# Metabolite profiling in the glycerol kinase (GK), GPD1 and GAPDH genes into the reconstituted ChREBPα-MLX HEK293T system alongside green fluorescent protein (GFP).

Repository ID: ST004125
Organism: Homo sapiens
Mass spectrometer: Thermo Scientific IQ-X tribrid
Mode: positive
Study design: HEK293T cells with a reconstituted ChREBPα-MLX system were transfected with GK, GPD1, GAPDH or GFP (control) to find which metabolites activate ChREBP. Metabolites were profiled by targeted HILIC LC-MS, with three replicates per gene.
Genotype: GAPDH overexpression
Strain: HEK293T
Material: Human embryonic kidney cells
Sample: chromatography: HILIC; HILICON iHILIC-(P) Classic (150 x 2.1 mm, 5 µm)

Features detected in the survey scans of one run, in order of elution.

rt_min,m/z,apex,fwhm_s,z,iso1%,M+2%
4.20,327.167,3.6e4,21,-,-,-
4.20,225.196,3.4e4,24,-,-,-
4.20,240.124,3.3e4,15,-,-,-
4.23,85.076,5.1e5,18,-,-,-
4.23,103.087,4.9e5,16,1,6,-
4.23,275.106,2.9e5,9,1,12,-
4.23,250.082,2.3e5,12,-,-,-
4.23,266.056,2.2e5,12,1,7,10
4.23,120.066,2.2e5,27,-,-,-
4.23,99.055,2.2e5,39,-,-,-
4.23,86.060,2.1e5,22,-,-,-
4.23,260.186,8.3e4,36,-,-,-
4.23,152.032,7.8e4,7,-,-,-
4.23,132.066,7.4e4,13,-,-,-
4.23,168.006,6.9e4,6,-,-,-
4.23,87.092,6.5e4,28,-,-,-
4.23,179.049,4.6e4,10,-,-,-
4.23,214.119,3.7e4,6,-,-,-
4.23,276.102,3.6e4,7,-,-,-
4.25,190.108,3.0e5,25,1,10,77
4.25,221.092,1.3e5,9,-,-,-
4.25,275.161,9.4e4,9,-,-,-
4.25,330.060,8.9e4,10,-,-,-
4.25,306.077,8.1e4,10,-,-,-
4.25,203.082,7.0e4,9,-,-,-
4.25,568.159,4.8e4,7,-,-,-
4.25,174.014,3.9e4,9,-,-,-
4.25,408.198,3.7e4,9,-,-,-
4.28,276.145,3.8e5,15,-,-,-
4.28,466.198,3.5e5,9,1,25,-
4.28,293.117,1.7e5,7,-,-,-
4.28,186.088,1.2e5,7,-,-,-
4.28,176.092,7.5e4,10,-,-,-
4.28,226.108,4.5e4,9,-,-,-
4.28,189.988,4.3e4,10,-,-,-
4.28,229.096,4.1e4,6,-,-,-
4.28,246.134,3.6e4,18,-,-,-
4.30,276.181,2.7e5,12,1,16,-
4.30,298.115,1.8e5,9,-,-,-
4.30,152.057,1.6e5,10,-,-,-
4.30,292.140,7.7e4,13,-,-,-
4.30,332.146,6.7e4,22,-,-,-
4.30,309.091,6.4e4,7,-,-,-
4.30,365.208,3.3e4,22,-,-,-
4.33,315.228,3.1e5,9,1,15,-
4.33,274.093,2.2e5,10,1,9,-
4.33,292.103,1.8e5,10,-,-,-
4.33,226.083,1.2e5,9,-,-,-
4.33,208.064,1.0e5,19,-,-,-
4.33,216.171,5.9e4,9,-,-,-
4.33,268.118,3.8e4,6,-,-,-
4.35,159.115,8.6e4,7,-,-,-
4.35,362.086,8.0e4,9,-,-,-
4.35,191.103,3.8e4,10,-,-,-
4.38,147.077,9.8e4,12,-,-,-
4.38,174.076,8.9e4,16,-,-,-
4.40,184.061,5.8e5,9,-,-,-
4.40,201.087,5.0e5,9,-,-,-
4.40,220.095,8.7e4,9,-,-,-
4.40,436.187,6.8e4,6,-,-,-
4.43,83.060,5.1e5,60,-,-,-
4.43,237.091,4.3e5,16,-,-,-
4.43,479.179,3.2e5,7,-,-,-
4.43,81.045,3.1e5,130,-,-,-
4.43,532.254,1.7e5,7,-,-,-
4.43,253.130,1.6e5,9,-,-,-
4.43,86.097,1.5e5,22,-,-,-
4.43,324.129,1.5e5,10,-,-,-
4.43,455.218,1.5e5,7,-,-,-
4.43,260.149,1.4e5,10,-,-,-
4.43,500.190,1.4e5,4,-,-,-
4.43,341.183,1.3e5,19,-,-,-
4.43,230.104,1.1e5,18,-,-,-
4.43,371.193,9.5e4,6,-,-,-
4.43,148.061,9.2e4,6,-,-,-
4.43,425.207,8.6e4,12,-,-,-
4.43,732.554,8.5e4,16,-,-,-
4.43,284.161,6.2e4,22,-,-,-
4.45,146.118,5.0e5,10,-,-,-
4.45,384.177,2.6e5,6,-,-,-
4.45,375.250,2.1e5,7,-,-,-
4.45,100.112,1.9e5,15,-,-,-
4.45,218.991,7.4e4,12,-,-,-
4.47,219.137,4.0e5,12,-,-,-
4.47,212.074,1.5e5,10,-,-,-
4.47,166.652,1.2e5,12,-,-,-
4.47,217.292,7.5e4,12,-,-,-
4.50,107.049,5.8e5,10,-,-,-
4.50,159.065,3.7e5,12,-,-,-
4.50,435.271,1.7e5,6,-,-,-
4.50,148.076,1.5e5,9,-,-,-
4.50,165.524,1.2e5,10,-,-,-
4.50,121.065,7.9e4,7,-,-,-
4.50,93.070,7.9e4,9,-,-,-
4.50,548.296,7.6e4,10,-,-,-
4.52,268.134,3.9e5,7,-,-,-
4.52,85.029,2.9e5,12,-,-,-
4.52,121.078,2.4e5,9,-,-,-
4.52,91.055,1.7e5,7,-,-,-
4.52,190.086,1.7e5,7,-,-,-
4.52,169.094,1.4e5,7,-,-,-
4.52,234.098,1.2e5,7,-,-,-
4.52,182.081,9.2e4,6,-,-,-
4.52,297.159,7.4e4,18,-,-,-
4.52,786.600,6.0e4,6,-,-,-
4.55,166.069,1.7e5,6,-,-,-
4.55,118.065,1.5e5,9,-,-,-
4.55,104.058,1.1e5,7,-,-,-
4.55,171.077,8.4e4,9,-,-,-
4.57,172.061,4.5e5,7,-,-,-
4.57,227.043,2.0e5,7,-,-,-
4.57,332.146,3.5e4,17,-,-,-
4.60,211.069,1.7e5,9,-,-,-
4.60,139.098,1.0e5,12,-,-,-
4.60,239.088,8.1e4,11,-,-,-
4.60,285.084,4.7e4,7,-,-,-
4.60,239.149,4.4e4,25,-,-,-
4.60,500.190,3.9e4,9,-,-,-
4.62,241.155,5.6e5,31,1,14,-
4.65,88.076,2.5e5,12,-,-,-
4.65,306.149,2.1e5,12,-,-,-
4.65,230.104,8.0e4,29,-,-,-
4.65,226.181,6.7e4,25,-,-,-
4.65,164.057,5.1e4,8,-,-,-
4.65,117.102,3.7e4,25,-,-,-
4.65,121.966,3.5e4,22,-,-,-
4.67,227.139,2.6e5,17,-,-,-
4.67,461.255,1.5e5,9,1,23,-
4.67,203.103,1.4e5,12,-,-,-
4.67,342.170,1.2e5,19,-,-,-
4.67,172.116,1.1e5,26,-,-,-
4.67,243.038,1.0e5,8,-,-,-
4.67,189.124,8.6e4,26,-,-,-
4.67,212.165,7.2e4,26,-,-,-
4.67,195.123,6.6e4,32,-,-,-
4.67,184.074,6.5e4,29,-,-,-
4.67,239.125,6.4e4,8,-,-,-
4.67,228.113,6.3e4,17,-,-,-
4.67,228.089,6.3e4,14,-,-,-
4.67,713.372,5.3e4,14,1,49,-
4.67,252.123,5.3e4,9,-,-,-
4.67,402.359,5.2e4,8,-,-,-
4.67,261.145,5.0e4,6,-,-,-
4.67,310.202,4.5e4,23,-,-,-
4.67,72.081,4.3e4,23,-,-,-
4.67,237.124,4.2e4,22,-,-,-
4.67,218.103,4.0e4,17,-,-,-
4.67,82.053,4.0e4,35,-,-,-
4.67,100.076,3.9e4,23,-,-,-
4.67,191.111,3.9e4,16,-,-,-
4.67,196.097,3.9e4,22,-,-,-
4.67,76.039,3.7e4,25,-,-,-
4.67,438.380,3.6e4,22,-,-,-
4.67,192.033,3.6e4,17,-,-,-
4.67,290.241,3.6e4,25,-,-,-
4.67,188.111,3.4e4,20,-,-,-
4.67,365.208,3.4e4,23,-,-,-
4.67,231.098,3.3e4,9,-,-,-
4.70,312.112,1.6e5,9,-,-,-
4.70,214.091,1.4e5,29,-,-,-
4.70,205.082,1.3e5,15,-,-,-
4.70,227.064,7.7e4,8,-,-,-
4.70,202.180,7.2e4,25,-,-,-
4.70,129.066,7.1e4,39,-,-,-
4.72,210.113,9.2e4,9,-,-,-
4.72,194.154,7.0e4,23,-,-,-
4.72,267.109,6.5e4,9,-,-,-
4.72,205.064,6.5e4,9,-,-,-
4.72,144.109,5.8e4,6,-,-,-
4.72,228.110,5.8e4,15,-,-,-
4.72,138.066,4.2e4,23,-,-,-
4.72,169.097,3.4e4,22,-,-,-
4.72,117.066,3.4e4,23,-,-,-
4.75,201.124,5.2e5,20,1,9,-
4.75,466.198,4.6e5,12,1,18,-
4.75,219.171,2.8e5,8,-,-,-
4.75,111.055,1.8e5,14,-,-,-
4.75,113.048,8.6e4,9,-,-,-
4.75,228.086,6.0e4,17,-,-,-
4.75,182.191,5.6e4,22,-,-,-
4.75,127.087,5.2e4,25,-,-,-
4.75,413.143,4.6e4,8,-,-,-
4.75,341.158,4.4e4,12,-,-,-
4.75,159.077,4.4e4,22,-,-,-
4.75,243.171,4.1e4,12,-,-,-
4.75,128.118,4.1e4,22,-,-,-
4.78,119.082,3.2e5,12,-,-,-
4.78,151.144,1.4e5,8,-,-,-
4.78,172.097,1.3e5,12,-,-,-
4.80,326.147,3.3e5,9,1,14,-
4.80,112.053,9.6e4,11,-,-,-
4.80,207.124,9.0e4,25,-,-,-
4.80,144.106,7.5e4,12,-,-,-
4.80,122.071,5.9e4,14,-,-,-
4.80,110.071,5.9e4,14,-,-,-
4.80,292.103,5.6e4,25,-,-,-
4.80,231.171,5.5e4,11,-,-,-
4.80,239.139,5.2e4,23,-,-,-
4.80,162.113,4.1e4,9,-,-,-
4.80,140.082,4.0e4,22,-,-,-
4.80,250.988,3.3e4,22,-,-,-
4.83,152.071,5.5e5,8,1,8,4
4.83,103.087,3.7e5,12,1,4,-
4.83,216.098,1.3e5,8,-,-,-
4.83,150.055,9.5e4,22,-,-,-
4.83,340.133,8.4e4,23,-,-,-
4.83,126.103,6.6e4,15,-,-,-
4.83,285.120,6.3e4,11,-,-,-
4.83,160.043,5.7e4,22,-,-,-
4.83,128.082,5.5e4,12,-,-,-
4.83,174.076,5.3e4,23,-,-,-
4.83,87.055,4.6e4,16,-,-,-
4.83,219.085,3.8e4,9,-,-,-
4.83,203.075,3.4e4,22,-,-,-
4.85,123.055,6.0e5,20,-,-,-
4.85,102.128,2.5e5,25,-,-,-
4.85,280.140,2.3e5,14,1,10,-
4.85,120.066,2.1e5,25,-,-,-
4.85,168.066,2.0e5,22,-,-,-
4.85,160.097,1.7e5,8,-,-,-
4.85,176.038,1.2e5,32,-,-,-
4.85,102.091,1.1e5,9,-,-,-
4.85,126.066,1.0e5,8,-,-,-
4.85,158.154,7.2e4,23,-,-,-
4.85,310.177,5.9e4,22,-,-,-
4.85,165.114,5.7e4,22,-,-,-
4.85,322.162,5.6e4,11,-,-,-
4.85,306.077,5.6e4,19,-,-,-
4.85,120.102,5.2e4,20,-,-,-
4.85,115.087,4.9e4,16,-,-,-
4.85,227.114,4.6e4,22,-,-,-
4.85,162.022,4.2e4,23,-,-,-
4.85,177.069,4.2e4,19,-,-,-
4.85,156.077,4.2e4,23,-,-,-
4.85,362.086,4.0e4,20,-,-,-
4.85,219.108,4.0e4,17,-,-,-
4.88,139.050,3.0e5,9,-,-,-
4.88,180.102,2.7e5,9,-,-,-
4.88,186.113,1.7e5,12,1,10,-
4.88,174.113,1.7e5,8,-,-,-
4.88,258.109,1.4e5,12,-,-,-
4.88,158.027,5.6e4,19,-,-,-
4.88,262.129,5.2e4,11,-,-,-
4.88,304.133,4.9e4,23,-,-,-
4.88,236.150,4.2e4,8,-,-,-
4.91,198.059,8.8e4,9,-,-,-
4.91,322.107,7.5e4,12,-,-,-
4.91,234.098,5.6e4,9,-,-,-
4.93,232.118,2.6e5,12,-,-,-
4.93,129.102,2.2e5,9,-,-,-
4.93,246.124,1.5e5,9,-,-,-
4.93,256.097,1.3e5,9,-,-,-
4.93,84.081,1.0e5,11,-,-,-
4.93,221.102,7.3e4,25,-,-,-
4.93,514.313,4.5e4,6,-,-,-
4.93,170.093,3.3e4,8,-,-,-
4.96,98.071,5.7e5,20,-,-,-
4.96,194.085,3.2e5,12,-,-,-
4.96,213.124,2.2e5,12,1,12,-
4.96,760.585,7.7e4,9,1,40,-
4.96,222.149,7.2e4,6,-,-,-
4.96,350.193,6.3e4,8,-,-,-
4.96,270.145,6.1e4,15,-,-,-
4.96,601.335,4.5e4,28,-,-,-
4.96,166.073,4.0e4,6,-,-,-
4.96,177.058,3.9e4,11,-,-,-
4.96,113.071,3.3e4,26,-,-,-
4.98,86.098,6.1e5,9,1,8,13
4.98,370.201,4.4e5,8,1,12,-
4.98,86.100,3.9e5,8,1,13,20
4.98,132.113,2.1e5,6,-,-,-
4.98,400.176,1.7e5,6,-,-,-
4.98,978.320,1.3e5,6,-,-,-
4.98,298.115,1.0e5,8,-,-,-
4.98,223.166,9.5e4,8,-,-,-
4.98,173.092,6.6e4,26,-,-,-
4.98,164.092,5.6e4,9,-,-,-
4.98,299.044,5.6e4,29,-,-,-
4.98,370.234,5.5e4,8,-,-,-
4.98,210.080,5.4e4,9,-,-,-
4.98,389.204,5.3e4,8,-,-,-
4.98,308.092,4.8e4,8,-,-,-
5.01,84.044,2.9e5,9,-,-,-
5.01,250.051,2.2e5,17,-,-,-
5.01,176.140,1.8e5,6,-,-,-
5.01,144.066,8.8e4,31,-,-,-
5.01,132.503,8.4e4,9,-,-,-
5.01,131.703,7.5e4,9,-,-,-
5.01,183.113,6.6e4,8,-,-,-
5.01,192.025,5.8e4,9,-,-,-
5.01,193.155,5.1e4,8,-,-,-
5.01,408.198,4.6e4,6,-,-,-
5.01,163.074,4.0e4,6,-,-,-
5.03,137.046,3.2e5,9,-,-,-
5.03,307.044,1.9e5,6,-,-,-
5.03,456.417,1.8e5,6,-,-,-
5.03,269.088,8.9e4,8,-,-,-
5.06,257.147,3.3e5,8,-,-,-
5.06,118.079,2.9e5,9,-,-,-
5.06,118.075,1.3e5,8,-,-,-
5.06,118.076,5.7e4,8,-,-,-
5.08,156.042,3.3e5,9,-,-,-
5.08,273.121,2.0e5,6,-,-,-
5.08,140.068,1.6e5,9,-,-,-
5.08,118.098,1.4e5,8,-,-,-
5.08,243.171,1.3e5,11,-,-,-
5.08,236.163,8.9e4,8,-,-,-
5.08,117.749,8.3e4,9,-,-,-
5.08,118.072,7.1e4,11,-,-,-
5.08,379.244,5.7e4,8,-,-,-
5.11,209.092,2.4e5,12,-,-,-
5.14,118.094,3.4e5,11,3,23,-
5.14,288.192,1.4e5,14,-,-,-
5.14,192.066,7.4e4,12,-,-,-
5.16,204.105,2.5e5,11,-,-,-
5.16,306.264,5.4e4,69,-,-,-
5.16,131.118,4.6e4,11,-,-,-
5.19,204.138,5.9e5,11,-,-,-
5.19,303.192,2.2e5,8,-,-,-
5.19,102.092,1.3e5,9,-,-,-
5.21,144.102,3.4e5,8,-,-,-
5.21,204.894,2.6e5,8,-,-,-
5.21,358.163,2.0e5,8,-,-,-
5.21,203.357,2.0e5,8,-,-,-
5.21,214.253,1.1e5,6,-,-,-
5.21,161.092,8.8e4,27,-,-,-
5.21,169.097,8.1e4,6,-,-,-
5.21,147.113,7.7e4,43,-,-,-
5.26,86.099,4.7e5,11,1,14,11
5.26,86.100,3.3e5,9,-,-,-
5.26,86.101,2.2e5,8,-,-,-
5.26,132.115,9.0e4,9,-,-,-
5.26,128.107,3.2e4,38,-,-,-
5.29,268.104,4.4e5,17,1,13,-
5.29,87.094,1.9e5,8,-,-,-
5.29,80.050,1.3e5,9,-,-,-
5.29,336.177,6.5e4,12,-,-,-
5.29,100.051,5.0e4,9,-,-,-
5.29,70.073,4.8e4,11,-,-,-
5.29,294.155,4.7e4,21,-,-,-
5.29,79.042,3.9e4,6,-,-,-
5.29,82.065,3.7e4,6,-,-,-
5.31,132.113,2.0e5,9,-,-,-
5.31,132.118,1.0e5,9,-,-,-
5.31,295.130,7.9e4,8,-,-,-
5.31,131.703,6.5e4,12,-,-,-
5.31,246.170,6.1e4,11,-,-,-
5.31,115.075,6.0e4,9,-,-,-
5.31,200.165,6.0e4,20,-,-,-
5.31,220.101,5.0e4,12,-,-,-
5.34,353.193,9.0e4,9,-,-,-
5.34,370.201,7.2e4,9,-,-,-
5.37,300.121,2.9e5,8,-,-,-
5.37,114.091,1.3e5,12,-,-,-
5.37,217.155,6.5e4,8,-,-,-
5.37,320.182,5.3e4,11,-,-,-
5.37,324.129,5.3e4,8,-,-,-
5.37,514.313,4.4e4,9,-,-,-
5.39,150.064,2.9e5,11,-,-,-
5.39,222.097,2.6e5,21,-,-,-
5.39,186.076,2.1e5,31,-,-,-
5.39,150.068,1.4e5,12,-,-,-
5.39,201.124,1.4e5,14,-,-,-
5.39,204.010,1.3e5,12,-,-,-
5.39,253.130,8.7e4,18,-,-,-
5.39,88.022,4.1e4,34,-,-,-
5.39,370.234,3.8e4,14,-,-,-
5.39,275.160,3.7e4,11,-,-,-
5.42,102.037,5.8e5,8,-,-,-
5.42,218.139,5.8e5,15,1,10,-
5.42,204.087,5.3e5,35,-,-,-
5.42,171.077,2.3e5,11,-,-,-
5.42,232.155,1.7e5,17,-,-,-
5.42,84.045,1.4e5,12,-,-,-
5.42,174.113,1.4e5,9,-,-,-
5.42,393.189,1.1e5,9,-,-,-
5.42,120.048,9.2e4,11,-,-,-
5.42,143.082,8.7e4,11,-,-,-
5.42,167.082,8.0e4,17,-,-,-
5.42,338.139,7.7e4,8,-,-,-
5.42,292.133,7.1e4,18,-,-,-
5.42,120.012,6.5e4,11,-,-,-
5.42,371.193,6.4e4,14,-,-,-
5.42,371.149,6.0e4,8,-,-,-
5.42,388.158,5.3e4,8,-,-,-
5.42,340.133,5.1e4,12,-,-,-
5.42,237.124,5.0e4,28,-,-,-
5.42,261.089,4.8e4,12,-,-,-
5.42,228.036,4.3e4,8,-,-,-
5.42,74.024,4.2e4,11,-,-,-
5.42,288.067,4.1e4,12,-,-,-
5.42,188.036,4.0e4,11,-,-,-
5.44,241.155,4.9e5,21,-,-,-
5.44,306.077,4.6e5,9,1,6,-
5.44,194.085,4.5e5,20,1,8,6
5.44,104.107,4.3e5,20,-,-,-
5.44,192.102,4.0e5,8,1,10,-
5.44,150.066,3.9e5,12,-,-,-
5.44,151.058,3.2e5,12,-,-,-
5.44,146.027,3.0e5,12,-,-,-
